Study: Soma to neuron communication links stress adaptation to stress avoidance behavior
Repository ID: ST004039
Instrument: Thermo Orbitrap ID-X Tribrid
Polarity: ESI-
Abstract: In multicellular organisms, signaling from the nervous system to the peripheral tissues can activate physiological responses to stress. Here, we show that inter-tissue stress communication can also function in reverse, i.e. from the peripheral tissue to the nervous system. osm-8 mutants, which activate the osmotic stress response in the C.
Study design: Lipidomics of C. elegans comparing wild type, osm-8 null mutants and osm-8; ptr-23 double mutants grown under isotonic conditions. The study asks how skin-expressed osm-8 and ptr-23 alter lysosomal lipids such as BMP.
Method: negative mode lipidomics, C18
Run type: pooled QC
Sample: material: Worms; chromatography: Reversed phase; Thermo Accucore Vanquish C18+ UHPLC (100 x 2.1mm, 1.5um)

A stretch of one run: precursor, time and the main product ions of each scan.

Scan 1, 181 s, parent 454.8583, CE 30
|| mz || relative abundance ||
|| 59.014 || 84 ||
|| 61.988 || 34 ||
|| 78.919 || 100 ||
|| 113.900 || 17 ||
|| 201.908 || 17 ||
|| 250.979 || 22 ||

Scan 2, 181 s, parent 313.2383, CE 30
|| mz || relative abundance ||
|| 59.014 || 100 ||
|| 87.009 || 21 ||
|| 99.909 || 20 ||
|| 150.891 || 20 ||
|| 313.240 || 61 ||

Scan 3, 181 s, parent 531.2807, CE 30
|| mz || relative abundance ||
|| 59.014 || 88 ||
|| 81.080 || 92 ||
|| 91.876 || 100 ||
|| 97.044 || 81 ||
|| 351.339 || 88 ||
|| 503.237 || 98 ||

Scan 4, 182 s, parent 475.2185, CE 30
|| mz || relative abundance ||
|| 59.014 || 100 ||
|| 260.137 || 35 ||
|| 468.294 || 36 ||

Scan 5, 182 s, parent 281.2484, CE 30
|| mz || relative abundance ||
|| 281.140 || 1 ||
|| 281.182 || 1 ||
|| 281.249 || 100 ||
|| 281.313 || 1 ||
|| 281.330 || 1 ||

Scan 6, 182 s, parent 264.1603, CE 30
|| mz || relative abundance ||
|| 60.519 || 5 ||
|| 61.143 || 5 ||
|| 69.671 || 5 ||
|| 152.919 || 5 ||
|| 197.409 || 5 ||
|| 212.518 || 5 ||
|| 239.666 || 6 ||
|| 264.160 || 100 ||

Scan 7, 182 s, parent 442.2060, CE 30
|| mz || relative abundance ||
|| 52.069 || 5 ||
|| 61.988 || 6 ||
|| 121.094 || 5 ||
|| 174.805 || 5 ||
|| 442.206 || 100 ||

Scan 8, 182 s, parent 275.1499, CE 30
|| mz || relative abundance ||
|| 59.014 || 90 ||
|| 99.045 || 32 ||
|| 141.050 || 31 ||
|| 275.152 || 100 ||

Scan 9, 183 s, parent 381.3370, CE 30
|| mz || relative abundance ||
|| 59.014 || 17 ||
|| 131.848 || 11 ||
|| 145.126 || 9 ||
|| 181.142 || 10 ||
|| 217.004 || 14 ||
|| 331.137 || 8 ||
|| 381.342 || 100 ||

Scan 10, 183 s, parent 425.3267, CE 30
|| mz || relative abundance ||
|| 59.014 || 23 ||
|| 150.989 || 90 ||
|| 365.164 || 40 ||
|| 425.327 || 100 ||

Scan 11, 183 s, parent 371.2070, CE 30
|| mz || relative abundance ||
|| 59.014 || 100 ||
|| 87.009 || 58 ||
|| 95.876 || 48 ||
|| 111.077 || 53 ||
|| 255.747 || 50 ||
|| 292.004 || 48 ||
|| 337.274 || 77 ||
|| 346.666 || 46 ||
|| 371.210 || 63 ||

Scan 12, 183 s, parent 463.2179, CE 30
|| mz || relative abundance ||
|| 59.014 || 30 ||
|| 67.938 || 17 ||
|| 142.178 || 16 ||
|| 217.002 || 19 ||
|| 240.000 || 18 ||
|| 267.233 || 100 ||
|| 273.915 || 19 ||

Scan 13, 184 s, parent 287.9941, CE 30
|| mz || relative abundance ||
|| 59.014 || 100 ||
|| 160.067 || 5 ||
|| 203.974 || 10 ||
|| 227.973 || 12 ||

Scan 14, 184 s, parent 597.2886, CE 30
|| mz || relative abundance ||
|| 63.315 || 100 ||
|| 203.932 || 94 ||
|| 232.445 || 94 ||

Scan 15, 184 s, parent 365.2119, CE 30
|| mz || relative abundance ||
|| 66.898 || 3 ||
|| 150.989 || 14 ||
|| 365.212 || 100 ||

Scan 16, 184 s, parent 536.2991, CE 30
|| mz || relative abundance ||
|| 61.988 || 13 ||
|| 281.248 || 100 ||
|| 533.288 || 15 ||
|| 536.304 || 14 ||

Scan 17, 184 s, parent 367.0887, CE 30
|| mz || relative abundance ||
|| 271.792 || 12 ||
|| 282.773 || 16 ||
|| 367.089 || 100 ||

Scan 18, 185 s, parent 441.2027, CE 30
|| mz || relative abundance ||
|| 59.002 || 2 ||
|| 59.014 || 4 ||
|| 95.052 || 2 ||
|| 396.299 || 4 ||
|| 397.305 || 3 ||
|| 441.204 || 100 ||

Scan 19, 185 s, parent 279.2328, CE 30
|| mz || relative abundance ||
|| 59.816 || 9 ||
|| 85.185 || 9 ||
|| 113.770 || 8 ||
|| 140.635 || 7 ||
|| 155.442 || 7 ||
|| 191.421 || 8 ||
|| 249.689 || 7 ||
|| 279.232 || 100 ||

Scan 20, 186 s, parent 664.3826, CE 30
|| mz || relative abundance ||
|| 96.926 || 13 ||
|| 101.949 || 13 ||
|| 115.040 || 100 ||
|| 145.933 || 11 ||
|| 267.234 || 46 ||
|| 423.762 || 14 ||
|| 467.699 || 13 ||
|| 472.446 || 14 ||
|| 492.310 || 14 ||
|| 569.018 || 15 ||

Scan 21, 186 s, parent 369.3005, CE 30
|| mz || relative abundance ||
|| 59.014 || 83 ||
|| 143.071 || 46 ||
|| 152.858 || 44 ||
|| 244.752 || 39 ||
|| 351.292 || 100 ||

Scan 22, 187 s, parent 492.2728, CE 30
|| mz || relative abundance ||
|| 61.988 || 15 ||
|| 184.235 || 11 ||
|| 267.233 || 100 ||
|| 281.250 || 20 ||
|| 329.323 || 12 ||

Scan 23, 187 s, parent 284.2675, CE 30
|| mz || relative abundance ||
|| 59.014 || 10 ||
|| 69.235 || 7 ||
|| 87.009 || 8 ||
|| 90.686 || 9 ||
|| 92.833 || 8 ||
|| 226.449 || 8 ||
|| 261.600 || 9 ||
|| 275.372 || 8 ||
|| 284.268 || 100 ||

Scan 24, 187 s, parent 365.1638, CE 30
|| mz || relative abundance ||
|| 77.026 || 14 ||
|| 105.708 || 15 ||
|| 127.460 || 15 ||
|| 150.988 || 100 ||
|| 173.577 || 13 ||

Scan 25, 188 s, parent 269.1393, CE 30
|| mz || relative abundance ||
|| 104.077 || 91 ||
|| 269.141 || 100 ||

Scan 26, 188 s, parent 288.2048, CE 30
|| mz || relative abundance ||
|| 51.032 || 4 ||
|| 59.014 || 100 ||
|| 72.887 || 5 ||
|| 149.183 || 4 ||
|| 185.963 || 4 ||
|| 203.974 || 10 ||
|| 227.974 || 12 ||

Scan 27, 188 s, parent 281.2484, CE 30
|| mz || relative abundance ||
|| 281.182 || 1 ||
|| 281.249 || 100 ||
|| 281.330 || 1 ||

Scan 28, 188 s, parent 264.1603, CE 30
|| mz || relative abundance ||
|| 50.456 || 9 ||
|| 55.668 || 9 ||
|| 264.161 || 100 ||

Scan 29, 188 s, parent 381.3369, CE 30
|| mz || relative abundance ||
|| 91.022 || 20 ||
|| 125.125 || 8 ||
|| 159.085 || 39 ||
|| 217.003 || 18 ||
|| 253.131 || 11 ||
|| 323.125 || 8 ||
|| 381.341 || 100 ||

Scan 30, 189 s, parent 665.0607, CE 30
|| mz || relative abundance ||
|| 101.025 || 32 ||
|| 115.040 || 100 ||
|| 204.862 || 31 ||
|| 267.232 || 39 ||
|| 292.821 || 29 ||
